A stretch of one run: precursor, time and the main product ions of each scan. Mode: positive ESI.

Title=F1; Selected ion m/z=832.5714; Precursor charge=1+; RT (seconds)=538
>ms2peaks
81.071: 1
91.923: 2
95.086: 2
113.961: 1
123.117: 1
155.011: 3
198.052: 1
216.063: 2
221.185: 1
268.264: 6
299.258: 100
379.225: 5
422.267: 24
440.277: 34
761.537: 1
804.823: 1

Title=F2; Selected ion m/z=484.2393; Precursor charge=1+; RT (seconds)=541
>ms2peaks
88.040: 5
106.051: 3
124.938: 8
155.011: 4
167.980: 26
185.991: 3
216.985: 2
234.996: 3
299.258: 13
379.225: 2
423.189: 100
438.268: 6
441.201: 4
484.242: 41

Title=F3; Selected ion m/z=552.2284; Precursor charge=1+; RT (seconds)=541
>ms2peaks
112.928: 2
124.938: 5
136.113: 4
137.116: 2
167.980: 30
180.101: 8
181.105: 2
185.990: 3
260.183: 3
308.878: 2
317.160: 2
423.189: 100
438.266: 3
443.388: 2
471.964: 2
484.242: 77
529.978: 2

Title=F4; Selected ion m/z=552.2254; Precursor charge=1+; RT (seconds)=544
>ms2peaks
124.938: 6
167.980: 27
185.991: 2
211.939: 1
423.189: 100
423.236: 1
484.242: 84

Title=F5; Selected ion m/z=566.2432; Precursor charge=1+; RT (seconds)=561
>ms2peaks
104.107: 2
124.938: 5
141.097: 1
152.863: 1
167.980: 29
185.991: 3
370.664: 1
388.090: 1
437.117: 2
437.204: 100
437.251: 1
455.215: 1
498.183: 3
498.257: 75
498.318: 1
498.333: 2

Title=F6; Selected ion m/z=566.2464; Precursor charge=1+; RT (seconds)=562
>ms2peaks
91.967: 2
95.029: 2
104.108: 5
120.040: 2
124.938: 5
142.027: 4
167.980: 24
171.976: 3
185.990: 3
291.229: 2
389.025: 2
437.205: 100
498.258: 81

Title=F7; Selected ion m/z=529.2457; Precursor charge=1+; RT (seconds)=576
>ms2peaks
89.060: 2
124.937: 2
151.075: 7
152.079: 3
189.007: 2
198.974: 74
274.998: 2
314.279: 2
334.923: 2
345.223: 1
349.979: 2
437.116: 2
437.205: 100
463.374: 2
507.245: 1
529.245: 24

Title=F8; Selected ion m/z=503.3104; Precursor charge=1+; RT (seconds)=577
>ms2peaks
104.107: 2
123.145: 2
209.115: 8
224.813: 2
277.178: 6
314.277: 2
375.757: 2
444.256: 3
485.298: 3
485.362: 58
490.117: 2
503.315: 100

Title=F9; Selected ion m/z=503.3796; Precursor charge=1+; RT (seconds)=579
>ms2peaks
95.086: 3
135.117: 3
169.055: 3
187.112: 5
209.115: 7
214.023: 3
388.697: 3
418.196: 3
485.362: 100

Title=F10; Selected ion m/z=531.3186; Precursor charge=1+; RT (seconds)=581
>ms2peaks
200.952: 2
259.073: 4
430.276: 12
455.271: 10
462.558: 3
487.298: 9
526.426: 2
531.322: 100

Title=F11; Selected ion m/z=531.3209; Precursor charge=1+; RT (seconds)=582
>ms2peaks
159.094: 3
194.192: 2
237.102: 3
354.287: 2
430.274: 11
455.268: 8
487.299: 11
528.948: 3
531.320: 100

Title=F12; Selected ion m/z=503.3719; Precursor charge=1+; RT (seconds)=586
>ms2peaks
91.924: 2
187.112: 2
188.208: 2
323.256: 15
352.891: 2
440.500: 2
485.365: 18
503.365: 100

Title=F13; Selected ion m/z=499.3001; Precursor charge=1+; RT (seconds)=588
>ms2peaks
81.071: 5
83.086: 4
85.102: 3
90.977: 2
95.086: 8
97.102: 4
98.985: 6
109.102: 5
111.117: 2
123.117: 3
137.133: 2
155.011: 13
158.964: 2
173.021: 2
226.952: 2
271.264: 1
327.290: 100
463.283: 6

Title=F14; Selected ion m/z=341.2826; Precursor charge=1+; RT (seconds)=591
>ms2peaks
81.071: 12
85.065: 10
95.086: 12
109.102: 12
135.117: 10
145.101: 7
147.117: 8
149.133: 9
159.118: 8
161.133: 9
173.133: 8
187.148: 11
213.164: 19
215.180: 8
227.179: 12
241.196: 9
323.274: 100
341.283: 56

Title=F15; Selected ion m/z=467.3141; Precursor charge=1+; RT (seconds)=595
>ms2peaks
81.071: 1
83.086: 1
84.081: 2
91.922: 1
98.985: 1
142.026: 1
155.011: 2
262.924: 1
294.316: 5
295.284: 1
295.319: 29
312.326: 2
313.293: 1
313.329: 13
317.245: 4
393.297: 2
449.322: 8
467.314: 100

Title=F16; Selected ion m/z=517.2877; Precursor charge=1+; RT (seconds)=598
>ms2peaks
81.070: 3
89.060: 2
135.081: 2
176.993: 53
185.115: 3
193.070: 2
195.003: 23
203.178: 2
249.168: 2
251.029: 41
273.885: 2
275.913: 2
321.279: 4
425.243: 18
443.255: 3
483.345: 3
499.340: 8
517.288: 100

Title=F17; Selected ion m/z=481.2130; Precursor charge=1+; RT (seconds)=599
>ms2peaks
81.071: 4
93.071: 2
95.086: 4
98.985: 1
104.108: 2
107.086: 2
109.102: 3
121.101: 2
155.011: 6
165.091: 3
171.081: 2
327.290: 15
345.238: 100
409.311: 2
413.227: 2
451.352: 2
463.283: 2
463.340: 2

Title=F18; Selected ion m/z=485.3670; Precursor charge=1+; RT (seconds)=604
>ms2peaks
187.037: 80
321.277: 100
485.364: 56

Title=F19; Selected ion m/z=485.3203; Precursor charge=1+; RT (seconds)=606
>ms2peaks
187.037: 73
321.277: 100
321.311: 2
321.329: 1
485.316: 92

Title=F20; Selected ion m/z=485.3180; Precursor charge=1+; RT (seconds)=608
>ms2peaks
91.921: 1
187.037: 76
205.084: 2
313.272: 1
321.277: 100
485.320: 75

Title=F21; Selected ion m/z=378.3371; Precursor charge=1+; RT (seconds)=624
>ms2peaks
106.142: 1
173.891: 1
224.265: 1
332.293: 24
378.335: 100

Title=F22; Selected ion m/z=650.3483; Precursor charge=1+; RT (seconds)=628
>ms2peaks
81.071: 3
83.087: 2
85.102: 2
95.086: 4
97.102: 2
109.102: 3
115.037: 100
123.117: 3
137.133: 2
211.206: 1
270.218: 2
358.258: 2
386.249: 33
443.786: 1
478.299: 3
509.457: 24
514.299: 2
650.347: 17

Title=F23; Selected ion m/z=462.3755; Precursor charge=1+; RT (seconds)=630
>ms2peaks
81.071: 4
90.977: 4
95.086: 4
109.102: 5
136.089: 4
149.096: 4
164.083: 41
165.091: 100
166.095: 8
167.070: 9
168.074: 4
203.107: 7
205.123: 16
388.297: 69
416.323: 3
426.350: 85
444.362: 41
462.371: 5

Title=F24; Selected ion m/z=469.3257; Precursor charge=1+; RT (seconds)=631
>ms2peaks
86.097: 1
90.977: 1
128.954: 1
146.060: 1
159.092: 2
187.037: 4
188.045: 2
188.071: 4
205.098: 1
401.280: 1
425.340: 39
425.387: 1
425.400: 1
443.350: 45
443.395: 1
451.260: 1
451.318: 11
469.321: 100

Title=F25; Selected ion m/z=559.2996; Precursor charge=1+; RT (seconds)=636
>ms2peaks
195.040: 3
341.243: 13
491.311: 100
513.293: 21

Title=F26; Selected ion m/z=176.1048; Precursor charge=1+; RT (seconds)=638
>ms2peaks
82.053: 8
86.024: 1
93.045: 5
94.053: 15
95.061: 4
96.045: 1
108.069: 4
109.040: 2
120.056: 1
134.072: 46
135.079: 100
136.075: 5
136.087: 1
149.082: 2
153.090: 4
161.083: 2
176.106: 40

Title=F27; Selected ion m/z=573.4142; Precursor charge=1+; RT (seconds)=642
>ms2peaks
81.070: 1
95.086: 1
97.102: 1
109.102: 2
112.087: 1
114.103: 4
120.966: 3
164.008: 4
209.054: 1
341.243: 14
351.253: 1
505.327: 100
505.385: 2
527.309: 5
555.405: 4
573.414: 94

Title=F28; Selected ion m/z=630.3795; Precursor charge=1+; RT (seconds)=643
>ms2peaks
89.042: 6
95.086: 4
165.092: 5
171.081: 4
185.096: 9
187.076: 4
198.068: 4
213.091: 100
250.254: 5
261.095: 9
352.284: 8
370.296: 8
382.276: 4
407.294: 7
456.310: 4
458.327: 5
460.355: 14
510.339: 8

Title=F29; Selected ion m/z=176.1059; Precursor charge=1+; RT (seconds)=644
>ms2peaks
82.053: 7
93.045: 4
94.053: 14
95.061: 4
96.045: 1
108.069: 4
109.040: 2
120.056: 1
134.072: 43
135.079: 100
136.075: 2
136.087: 1
149.083: 1
153.090: 4
161.082: 2
176.106: 42

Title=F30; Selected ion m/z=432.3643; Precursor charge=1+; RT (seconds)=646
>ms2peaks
95.086: 2
109.102: 2
122.073: 1
149.096: 2
150.068: 13
151.075: 47
152.083: 5
164.083: 11
165.091: 18
166.095: 1
175.076: 2
177.091: 2
189.091: 2
191.107: 17
205.122: 4
400.297: 3
414.349: 100
414.391: 2

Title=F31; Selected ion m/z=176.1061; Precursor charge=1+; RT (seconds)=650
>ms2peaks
82.053: 8
93.045: 4
94.053: 14
95.061: 4
96.045: 1
108.069: 5
109.040: 3
120.056: 2
126.042: 1
134.071: 46
135.079: 100
136.075: 3
136.087: 1
149.082: 1
153.090: 4
161.082: 2
176.106: 41

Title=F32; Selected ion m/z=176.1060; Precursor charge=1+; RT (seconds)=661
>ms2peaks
82.053: 8
93.045: 4
94.053: 14
95.061: 4
96.045: 1
108.069: 5
109.040: 3
120.056: 2
134.071: 46
135.079: 100
136.075: 2
136.087: 1
149.082: 1
153.090: 3
161.082: 2
176.106: 42

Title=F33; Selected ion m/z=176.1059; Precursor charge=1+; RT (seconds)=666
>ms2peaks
82.053: 7
93.045: 4
94.053: 14
95.061: 4
96.045: 1
108.069: 5
109.040: 3
120.056: 1
134.071: 46
135.079: 100
136.074: 2
136.087: 1
149.082: 1
153.090: 4
161.082: 2
176.106: 42

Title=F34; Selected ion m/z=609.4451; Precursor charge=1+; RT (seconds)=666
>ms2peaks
82.039: 2
105.009: 2
109.102: 3
110.105: 2
124.089: 2
162.056: 2
172.161: 2
187.111: 3
200.953: 4
217.119: 2
231.136: 4
287.162: 6
297.752: 2
316.201: 10
330.217: 15
609.451: 100

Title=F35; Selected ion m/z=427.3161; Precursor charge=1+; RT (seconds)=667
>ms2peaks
85.975: 3
90.977: 4
95.086: 4
119.048: 3
123.117: 3
146.934: 7
161.021: 87
165.091: 27
170.970: 7
224.865: 3
409.345: 3
427.317: 100

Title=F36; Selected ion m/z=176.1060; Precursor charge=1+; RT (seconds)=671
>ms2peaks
82.053: 6
93.045: 4
94.053: 13
95.061: 3
96.045: 1
108.069: 4
109.040: 3
120.056: 1
134.071: 43
135.079: 100
136.074: 2
136.087: 1
149.082: 1
153.090: 4
161.082: 2
176.106: 41

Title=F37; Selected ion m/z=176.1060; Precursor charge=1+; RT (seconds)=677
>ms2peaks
82.053: 7
93.045: 4
94.053: 13
95.061: 3
96.045: 1
108.069: 4
109.040: 2
120.056: 1
134.071: 44
135.079: 100
136.075: 2
136.087: 1
149.082: 1
153.090: 4
161.082: 2
176.106: 42

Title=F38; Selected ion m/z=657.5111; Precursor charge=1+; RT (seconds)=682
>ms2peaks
210.931: 1
296.827: 2
445.367: 2
517.386: 11
557.418: 11
565.463: 4
583.469: 2
657.509: 100

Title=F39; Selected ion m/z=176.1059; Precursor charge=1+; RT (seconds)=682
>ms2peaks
82.053: 5
93.045: 4
94.053: 13
95.061: 3
96.045: 1
108.069: 4
109.040: 3
120.056: 1
134.071: 42
135.079: 100
136.074: 1
136.087: 1
153.090: 4
161.082: 1
176.106: 41

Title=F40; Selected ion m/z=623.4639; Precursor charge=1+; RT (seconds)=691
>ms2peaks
91.922: 1
117.031: 1
151.073: 1
180.113: 3
187.110: 5
201.126: 3
217.120: 2
231.136: 18
245.151: 2
257.189: 3
273.147: 5
287.162: 7
301.179: 2
330.177: 3
330.217: 49
331.224: 3
442.891: 1
623.465: 100

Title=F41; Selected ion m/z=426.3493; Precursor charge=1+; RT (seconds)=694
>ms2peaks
81.071: 4
90.977: 2
93.070: 1
95.086: 9
109.102: 2
123.117: 2
136.089: 3
137.096: 2
137.133: 3
164.083: 26
165.091: 100
166.094: 5
177.091: 2
203.107: 3
205.122: 8
290.225: 2
383.294: 2
426.350: 83

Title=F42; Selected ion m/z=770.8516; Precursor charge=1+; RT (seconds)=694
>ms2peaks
90.977: 33
140.148: 1
158.964: 48
212.966: 1
226.952: 100
294.939: 5
309.359: 1
322.027: 1
330.812: 1
362.926: 18
430.913: 9

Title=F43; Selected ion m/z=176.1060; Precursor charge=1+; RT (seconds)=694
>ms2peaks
82.053: 6
93.045: 4
94.053: 15
95.061: 4
96.045: 1
108.069: 5
109.040: 2
120.056: 1
134.072: 47
135.079: 100
136.075: 2
136.087: 1
153.090: 3
161.082: 2
176.106: 41

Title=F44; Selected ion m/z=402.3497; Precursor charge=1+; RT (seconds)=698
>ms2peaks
83.086: 3
97.102: 2
108.057: 2
121.065: 3
123.044: 1
124.052: 1
136.052: 18
137.060: 41
138.068: 28
149.060: 2
149.096: 2
150.068: 13
151.076: 1
163.076: 6
177.091: 59
191.107: 3
192.114: 2
402.350: 100

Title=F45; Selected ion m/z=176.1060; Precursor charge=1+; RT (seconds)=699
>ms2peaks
82.053: 6
93.045: 4
94.053: 13
95.061: 4
96.045: 2
108.069: 5
109.040: 3
120.056: 1
134.072: 44
135.079: 100
136.074: 1
136.087: 1
153.090: 4
161.082: 1
176.106: 42

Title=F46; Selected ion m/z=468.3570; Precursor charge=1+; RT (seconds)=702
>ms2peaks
90.977: 10
91.978: 3
100.001: 3
128.954: 10
136.043: 3
158.964: 4
159.041: 9
164.165: 3
188.044: 16
189.053: 8
190.059: 3
202.060: 31
257.115: 5
425.339: 18
453.355: 5
468.356: 100

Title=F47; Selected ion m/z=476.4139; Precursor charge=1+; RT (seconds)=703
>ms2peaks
85.102: 4
89.060: 5
90.977: 4
95.086: 4
151.076: 16
165.092: 8
167.071: 80
175.111: 4
177.091: 4
179.070: 6
189.091: 8
193.087: 7
203.106: 5
207.102: 16
217.123: 4
227.169: 5
431.353: 100
433.210: 4

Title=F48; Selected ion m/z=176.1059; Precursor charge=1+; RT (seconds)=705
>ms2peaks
82.053: 6
93.045: 4
94.053: 13
95.061: 4
96.045: 2
108.069: 4
109.040: 3
120.056: 1
134.071: 44
135.079: 100
136.074: 2
136.087: 1
153.090: 4
161.082: 1
176.106: 42

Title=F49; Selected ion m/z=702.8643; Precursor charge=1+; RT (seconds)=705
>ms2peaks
90.977: 38
158.964: 55
226.952: 100
294.938: 7
362.926: 20
430.913: 5

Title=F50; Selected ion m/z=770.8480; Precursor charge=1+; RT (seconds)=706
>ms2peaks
90.977: 35
158.964: 51
191.974: 1
195.769: 1
226.952: 100
294.939: 6
309.382: 1
325.361: 1
362.927: 21
430.914: 10
479.215: 1
552.821: 1

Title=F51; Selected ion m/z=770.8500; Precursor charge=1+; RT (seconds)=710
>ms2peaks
90.977: 30
91.925: 1
158.964: 47
226.952: 100
294.939: 5
362.926: 25
430.914: 9
595.410: 1
618.636: 1
640.970: 1

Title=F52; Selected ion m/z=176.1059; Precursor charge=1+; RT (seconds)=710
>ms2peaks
82.053: 6
93.045: 4
94.053: 14
95.061: 4
96.045: 1
108.069: 4
109.040: 3
120.056: 1
134.071: 44
135.079: 100
136.075: 2
136.087: 1
153.090: 4
161.082: 2
176.106: 41

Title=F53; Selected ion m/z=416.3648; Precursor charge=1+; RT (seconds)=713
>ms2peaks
95.086: 1
107.050: 1
122.073: 3
123.081: 2
135.081: 2
137.060: 1
138.068: 2
150.068: 25
151.075: 100
152.083: 10
163.075: 1
164.083: 5
177.091: 5
178.095: 2
191.107: 29
192.111: 1
205.122: 3
416.365: 87

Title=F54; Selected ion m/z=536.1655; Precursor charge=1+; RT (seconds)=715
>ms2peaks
91.058: 10
149.045: 14
167.056: 28
221.085: 2
223.064: 4
225.043: 4
239.095: 8
266.999: 1
281.051: 11
283.031: 6
299.062: 100
322.077: 1
344.977: 16
359.029: 9
415.037: 12
503.108: 4

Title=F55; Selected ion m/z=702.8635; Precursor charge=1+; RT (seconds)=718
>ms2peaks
90.977: 40
158.964: 53
226.952: 100
294.939: 6
362.926: 21
430.915: 5

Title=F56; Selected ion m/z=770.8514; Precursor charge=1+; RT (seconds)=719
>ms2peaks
90.977: 33
158.964: 54
226.952: 100
294.940: 7
362.926: 22
430.913: 12

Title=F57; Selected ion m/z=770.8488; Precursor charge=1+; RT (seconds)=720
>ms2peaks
90.977: 36
158.964: 55
226.952: 100
294.939: 5
362.927: 22
430.915: 11

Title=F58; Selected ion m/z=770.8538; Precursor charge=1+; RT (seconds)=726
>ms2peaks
90.977: 35
91.921: 1
158.964: 49
226.952: 100
294.939: 6
362.926: 22
430.913: 10

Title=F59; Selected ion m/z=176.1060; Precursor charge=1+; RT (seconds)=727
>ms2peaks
82.053: 5
93.045: 4
94.053: 15
95.061: 3
96.045: 1
108.069: 5
109.040: 3
120.056: 1
134.071: 45
135.079: 100
136.074: 1
136.087: 1
153.090: 4
161.082: 1
176.106: 41

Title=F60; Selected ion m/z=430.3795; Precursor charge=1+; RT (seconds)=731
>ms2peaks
90.977: 2
109.102: 1
121.065: 2
136.088: 5
137.096: 3
149.096: 3
152.084: 1
163.112: 3
164.083: 44
164.113: 2
165.091: 100
166.094: 10
177.091: 3
178.095: 1
191.107: 2
192.110: 1
205.122: 14
430.380: 93

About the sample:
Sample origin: Mus musculus
Instrument: Q Exactive
Health: healthy
Material: feces
Extract: methanol-water (4:1)
Time: day 96
Method: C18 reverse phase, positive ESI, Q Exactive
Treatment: normal chow diet (control)
Study: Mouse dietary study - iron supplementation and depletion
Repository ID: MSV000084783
